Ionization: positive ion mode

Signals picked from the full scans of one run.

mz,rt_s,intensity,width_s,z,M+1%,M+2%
113.964,65,1.5e1,6,-,-,-
839.118,65,1.3e1,3,-,-,-
175.121,66,1.1e1,4,-,-,-
169.012,66,1.8e1,7,-,-,-
118.091,67,2.1e1,5,-,-,-
229.975,67,1.5e1,3,-,-,-
348.077,67,1.3e1,3,-,-,-
157.013,68,4.4e1,13,-,-,-
277.977,68,5.3e1,6,-,-,-
157.017,68,3.5e1,5,-,-,-
738.144,68,1.7e1,3,-,-,-
215.018,68,1.6e1,3,-,-,-
531.074,69,2.7e1,4,-,-,-
286.932,69,1.3e1,5,-,-,-
143.033,69,1.9e1,6,-,-,-
113.968,69,1.6e1,6,-,-,-
230.996,70,3.6e1,3,-,-,-
147.085,70,2.3e1,5,-,-,-
476.168,70,1.1e1,4,-,-,-
150.060,71,2.1e1,6,-,-,-
129.021,72,3.5e1,5,-,-,-
133.034,72,1.3e1,4,-,-,-
453.009,72,1.1e1,7,-,-,-
230.992,72,3.3e1,5,-,-,-
163.068,73,1.2e1,5,-,-,-
363.003,74,3.7e1,5,-,-,-
276.128,74,6.2e1,5,-,-,-
101.021,74,1.1e1,7,-,-,-
169.015,74,1.0e1,5,-,-,-
396.043,75,3.2e1,6,-,-,-
148.062,76,4.5e1,10,-,-,-
130.055,77,2.5e1,5,-,-,-
245.115,77,1.6e1,4,-,-,-
152.061,78,5.6e1,3,-,-,-
276.000,78,3.3e1,4,-,-,-
495.027,78,1.6e1,4,-,-,-
128.951,78,1.2e1,3,-,-,-
128.071,79,1.3e1,2,-,-,-
261.058,79,5.5e1,5,-,-,-
143.039,79,3.2e1,4,-,-,-
147.086,79,2.9e1,5,-,-,-
175.117,80,2.0e1,4,-,-,-
308.100,80,2.0e1,4,-,-,-
189.043,80,3.3e1,21,-,-,-
129.022,81,5.4e1,8,-,-,-
230.999,81,1.8e1,3,-,-,-
113.035,81,1.7e1,5,-,-,-
113.965,83,2.0e1,4,-,-,-
155.003,83,1.5e1,2,-,-,-
113.969,84,2.1e1,4,-,-,-
185.950,84,1.2e1,6,-,-,-
151.068,85,1.0e1,5,-,-,-
143.957,85,9.5e0,6,-,-,-
175.025,86,1.3e1,8,-,-,-
128.955,87,9.9e0,5,-,-,-
329.949,88,1.7e1,2,-,-,-
263.959,88,1.1e1,4,-,-,-
329.943,88,1.0e1,5,-,-,-
320.154,89,2.7e1,4,-,-,-
485.013,89,1.3e1,7,-,-,-
141.020,89,6.0e1,4,-,-,-
461.980,89,3.8e1,3,-,-,-
123.010,89,2.6e1,4,-,-,-
148.064,90,2.9e1,6,-,-,-
193.040,90,2.3e1,6,-,-,-
588.066,90,1.4e1,5,-,-,-
431.954,90,1.2e1,6,-,-,-
147.029,90,4.5e1,5,-,-,-
391.987,90,2.8e1,4,-,-,-
111.010,91,5.6e1,5,-,-,-
215.019,91,5.5e1,4,-,-,-
230.993,91,5.4e1,4,-,-,-
409.025,91,4.8e1,3,-,-,-
148.060,91,2.7e1,6,-,-,-
682.915,91,1.5e1,2,-,-,-
435.992,91,1.3e1,4,-,-,-
230.997,91,4.4e1,4,-,-,-
175.029,91,3.2e1,5,-,-,-
287.984,91,3.0e1,5,-,-,-
338.599,91,1.5e1,3,-,-,-
215.023,92,4.9e1,4,-,-,-
201.962,92,3.6e1,7,-,-,-
261.063,92,2.2e1,4,-,-,-
248.036,92,1.8e1,4,-,-,-
348.072,92,3.5e1,4,-,-,-
335.948,92,2.2e1,5,-,-,-
263.022,92,1.7e1,5,-,-,-
188.103,92,1.6e1,5,-,-,-
143.956,93,1.2e1,4,-,-,-
229.159,93,5.3e1,5,-,-,-
247.048,93,1.1e1,3,-,-,-
158.963,94,2.1e1,6,-,-,-
277.038,94,3.4e1,9,-,-,-
246.151,94,1.6e1,3,-,-,-
130.052,95,5.2e1,8,-,-,-
113.968,95,3.2e1,6,-,-,-
129.023,96,2.4e1,6,-,-,-
211.973,96,2.1e1,8,-,-,-
256.133,97,5.6e1,6,-,-,-
155.006,98,1.7e1,6,-,-,-
